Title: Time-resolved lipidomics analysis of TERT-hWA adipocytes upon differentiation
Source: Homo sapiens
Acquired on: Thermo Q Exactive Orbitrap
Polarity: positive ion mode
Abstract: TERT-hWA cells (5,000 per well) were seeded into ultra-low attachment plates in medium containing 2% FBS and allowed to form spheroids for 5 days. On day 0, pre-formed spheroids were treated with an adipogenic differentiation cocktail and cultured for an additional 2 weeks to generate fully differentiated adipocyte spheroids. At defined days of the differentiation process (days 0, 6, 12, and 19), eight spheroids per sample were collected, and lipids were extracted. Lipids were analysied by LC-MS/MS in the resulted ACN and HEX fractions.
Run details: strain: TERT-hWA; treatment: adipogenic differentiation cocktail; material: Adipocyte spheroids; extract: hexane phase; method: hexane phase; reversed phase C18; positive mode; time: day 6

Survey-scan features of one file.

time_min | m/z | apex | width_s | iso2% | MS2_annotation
11.95 | 615.497 | 8.8e5 | 16 | 9 |
11.95 | 610.541 | 7.7e5 | 16 | - |
11.99 | 722.515 | 2.7e6 | 14 | 15 |
11.99 | 727.470 | 1.9e6 | 14 | 15 |
11.99 | 750.546 | 1.6e6 | 14 | 15 |
11.99 | 743.444 | 6.1e5 | 14 | 19 |
11.99 | 705.488 | 5.5e5 | 14 | - |
12.04 | 589.481 | 1.0e6 | 13 | 9 |
12.04 | 584.526 | 6.3e5 | 13 | - | DG 32:1, C35H66O5 [M+NH4]+
12.08 | 679.432 | 7.5e5 | 13 | - |
12.08 | 724.490 | 6.3e5 | 13 | 13 |
12.17 | 744.171 | 4.0e5 | 16 | 53 |
12.35 | 324.217 | 7.1e5 | 127 | - | C18H30NO4+
12.40 | 548.505 | 7.5e5 | 16 | 8 |
12.40 | 569.434 | 6.2e5 | 14 | - |
12.40 | 666.531 | 4.9e5 | 13 | - |
12.40 | 671.487 | 4.4e5 | 13 | 18 |
12.40 | 576.536 | 3.9e5 | 16 | - |
12.44 | 624.237 | 3.8e6 | 16 | 40 |
12.62 | 769.596 | 3.9e5 | 21 | 14 |
12.62 | 764.641 | 3.5e5 | 21 | - | C46H86NO7+
12.66 | 610.541 | 5.6e6 | 16 | 8 |
12.66 | 605.585 | 3.9e6 | 16 | 9 |
12.66 | 436.343 | 1.3e6 | 368 | - |
12.66 | 626.514 | 1.2e6 | 16 | 10 |
12.66 | 633.616 | 6.0e5 | 16 | - |
12.66 | 609.534 | 3.8e5 | 13 | - |
12.66 | 717.565 | 3.6e5 | 19 | - |
12.66 | 712.609 | 3.1e5 | 19 | - |
12.71 | 743.580 | 5.9e5 | 19 | 13 |
12.71 | 358.202 | 4.8e5 | 373 | - |
12.71 | 738.625 | 4.7e5 | 24 | 27 |
12.84 | 563.444 | 1.1e6 | 21 | 8 |
12.84 | 586.520 | 4.9e5 | 19 | - |
12.89 | 558.488 | 1.6e6 | 16 | 8 |
12.89 | 369.352 | 8.9e5 | 19 | - |
12.93 | 548.505 | 2.5e8 | 13 | 8 |
12.93 | 576.535 | 2.8e7 | 16 | 9 |
12.93 | 569.433 | 1.5e7 | 24 | 9 |
12.93 | 553.459 | 8.7e6 | 19 | 9 |
12.93 | 475.415 | 8.6e6 | 13 | 6 |
12.93 | 531.478 | 4.0e6 | 13 | 8 |
12.93 | 419.352 | 2.1e6 | 13 | - | C27H47O3+
12.93 | 562.520 | 1.3e6 | 19 | 11 |
12.93 | 492.441 | 7.1e5 | 16 | - | C31H58NO3+
12.93 | 590.552 | 4.4e5 | 16 | - |
12.93 | 535.474 | 3.6e5 | 13 | - |
12.98 | 703.472 | 1.1e6 | 14 | 15 |
12.98 | 407.295 | 8.9e5 | 11 | - |
12.98 | 548.448 | 5.8e5 | 11 | - |
12.98 | 804.592 | 4.8e5 | 14 | - |
12.98 | 548.361 | 3.3e5 | 13 | - |
12.98 | 647.410 | 2.7e5 | 14 | - |
13.07 | 758.222 | 5.9e6 | 14 | 56 |
13.20 | 734.479 | 4.8e5 | 13 | - |
13.25 | 762.510 | 4.0e5 | 13 | - |
13.25 | 716.468 | 3.7e5 | 16 | - |
13.29 | 643.528 | 7.0e5 | 16 | 10 |
13.34 | 565.568 | 7.4e6 | 19 | 8 |
13.34 | 587.549 | 3.8e6 | 19 | 8 |
13.34 | 610.625 | 2.3e6 | 19 | 9 |
13.34 | 638.573 | 6.1e5 | 16 | - | C39H76NO5+
13.34 | 666.688 | 4.1e5 | 19 | - |
13.34 | 603.523 | 3.1e5 | 16 | - |
13.43 | 617.512 | 7.0e5 | 13 | - |
13.43 | 612.557 | 4.4e5 | 16 | - | DG 34:1, C37H70O5 [M+NH4]+
13.47 | 529.463 | 7.6e5 | 13 | - |
13.56 | 591.497 | 2.7e5 | 16 | - |
13.65 | 698.256 | 6.8e6 | 16 | 52 |
13.87 | 797.628 | 2.9e5 | 24 | 16 |
13.87 | 792.672 | 2.6e5 | 24 | - |
13.96 | 659.524 | 4.4e5 | 13 | - |
13.96 | 771.612 | 3.8e5 | 21 | 13 |
14.00 | 654.568 | 5.7e5 | 13 | 12 | C39H72O6 [M+NH4]+
14.00 | 766.657 | 3.4e5 | 24 | 16 | C46H88NO7+
14.22 | 647.459 | 7.0e7 | 14 | 11 |
14.22 | 832.241 | 2.1e6 | 16 | 64 |
14.22 | 429.241 | 6.0e5 | 233 | - |
14.22 | 701.410 | 4.4e5 | 19 | 13 |
14.27 | 685.437 | 4.2e5 | 78 | - |
14.31 | 780.593 | 1.3e6 | 14 | 17 |
14.31 | 808.624 | 7.5e5 | 14 | 18 |
14.31 | 785.548 | 7.5e5 | 14 | 16 |
14.31 | 801.523 | 6.3e5 | 14 | 22 |
14.45 | 868.589 | 7.2e5 | 13 | 21 |
14.45 | 873.544 | 4.3e5 | 13 | - |
14.59 | 778.578 | 4.8e6 | 16 | - |
14.59 | 806.609 | 2.1e6 | 16 | - |
14.59 | 783.533 | 1.8e6 | 13 | - |
14.59 | 799.508 | 1.1e6 | 16 | - |
14.59 | 761.552 | 3.0e5 | 13 | 27 |
14.63 | 841.690 | 3.2e5 | 16 | - |
14.63 | 836.735 | 2.8e5 | 16 | - |
14.81 | 772.275 | 2.8e6 | 13 | 59 |
14.90 | 593.599 | 1.4e6 | 19 | 9 | C38H77N2O2+
14.90 | 615.581 | 7.5e5 | 19 | 9 |
14.90 | 638.657 | 4.0e5 | 19 | 11 |
14.99 | 739.586 | 2.6e5 | 16 | - |
15.03 | 734.631 | 3.0e5 | 16 | 18 | TG 42:3, C45H80O6 [M+NH4]+
15.07 | 682.599 | 3.1e5 | 27 | - | TG 38:1, C41H76O6 [M+NH4]+
